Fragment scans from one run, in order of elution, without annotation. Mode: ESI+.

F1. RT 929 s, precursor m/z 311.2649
vs >50%: 309.2050
s 20-50%: 95.0846 / 99.0789 / 109.0969 / 275.2010
m 5-20%: 96.0853 / 106.1159 / 111.0860 / 115.0692 / 117.0714 / 119.0910 / 123.1376 / 137.0964 / 152.1368 / 263.2025 / 291.2137 / 293.2022 / 308.1180

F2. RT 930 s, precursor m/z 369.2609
vs >50%: 369.2609
m 5-20%: 367.2452
w <5%: 297.2040

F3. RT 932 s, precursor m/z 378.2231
vs >50%: 378.2263
m 5-20%: 91.0501 / 105.0733 / 107.0783 / 110.0652 / 265.2197 / 288.1576 / 331.1310 / 341.2603 / 359.2003 / 376.1589
w <5%: 104.0693 / 119.0840 / 209.1425 / 307.1651 / 312.0980 / 315.1633 / 363.3227

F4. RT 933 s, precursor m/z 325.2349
vs >50%: 325.2325
m 5-20%: 280.1458
w <5%: 95.0690 / 109.0956 / 118.0771 / 167.0630 / 207.1261 / 274.1891 / 277.2285 / 279.1661 / 281.1531 / 289.2068 / 291.1880 / 295.1109 / 307.2116 / 308.1482 / 308.2275 / 323.2243

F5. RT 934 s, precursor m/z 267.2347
vs >50%: 91.0493 / 95.0808 / 105.0694 / 107.0832 / 109.0995
s 20-50%: 93.0669 / 97.0849 / 111.1110 / 119.0831 / 121.0986 / 133.1004
m 5-20%: 96.0851 / 98.0648 / 104.0562 / 112.1154 / 123.0870 / 135.1148 / 147.1172

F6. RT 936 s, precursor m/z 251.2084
vs >50%: 91.0525 / 95.0818 / 105.0657
s 20-50%: 93.0636 / 107.0820 / 109.0953 / 111.0802 / 119.0885 / 121.0964 / 161.1364
m 5-20%: 92.0510 / 103.0567 / 104.0542 / 118.0842 / 125.0978 / 130.1010 / 135.1088 / 137.0984

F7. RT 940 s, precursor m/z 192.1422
vs >50%: 91.0492 / 119.0466
m 5-20%: 89.0476 / 100.0744 / 105.0676 / 109.0634 / 115.0507 / 118.0651 / 120.0438 / 134.0862
w <5%: 103.0569 / 119.9862 / 123.1124 / 176.1079

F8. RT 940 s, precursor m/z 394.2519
vs >50%: 394.2542
m 5-20%: 323.2154 / 392.2510
w <5%: 149.0911 / 283.1865 / 284.1726 / 288.0846 / 293.1624 / 297.2130 / 305.2718 / 321.2342 / 329.8141 / 337.2018 / 350.1201 / 351.2205 / 365.1404 / 375.2029 / 378.3022

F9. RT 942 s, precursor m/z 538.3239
vs >50%: 101.0206
s 20-50%: 127.0377 / 263.0749
m 5-20%: 97.0251 / 107.0823 / 109.0270 / 119.0331 / 145.0500 / 331.2222 / 349.2359 / 484.3333
w <5%: 99.0390 / 102.0267

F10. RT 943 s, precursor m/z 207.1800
vs >50%: 93.0624 / 95.0797 / 107.0858
s 20-50%: 91.0493 / 94.0663 / 109.1073
m 5-20%: 94.0237 / 105.0119 / 105.0791 / 109.0492 / 116.0387 / 118.9729 / 120.1182 / 121.1008 / 123.0863 / 146.0592
w <5%: 135.1478

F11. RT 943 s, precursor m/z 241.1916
vs >50%: 91.0510 / 95.0825 / 107.0812 / 109.0990
s 20-50%: 103.0463 / 105.0724 / 125.0921 / 133.0943
m 5-20%: 97.0845 / 108.0886 / 111.0851 / 118.0817 / 121.0906 / 123.1532 / 131.0894 / 145.1028 / 147.1142 / 154.8632

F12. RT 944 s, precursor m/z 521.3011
vs >50%: 288.0850
s 20-50%: 101.0211 / 270.0723
m 5-20%: 119.0717 / 289.0899 / 293.0248 / 293.1306 / 300.0966 / 330.1372 / 339.2610 / 360.1573 / 380.1365 / 404.1424 / 406.1493 / 473.2518 / 502.2823 / 519.2368 / 519.3669

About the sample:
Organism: Bacteria (unidentified marine isolate)
Mass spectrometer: micrOTOF-Q II
Preparation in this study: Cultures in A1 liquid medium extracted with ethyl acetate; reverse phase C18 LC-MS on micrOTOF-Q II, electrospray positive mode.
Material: bacterial culture extract
Medium: A1 liquid medium
Method: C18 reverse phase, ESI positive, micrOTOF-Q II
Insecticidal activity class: C
Extract: ethyl acetate
Dataset: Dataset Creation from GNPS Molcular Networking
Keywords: Marine, Bacteria
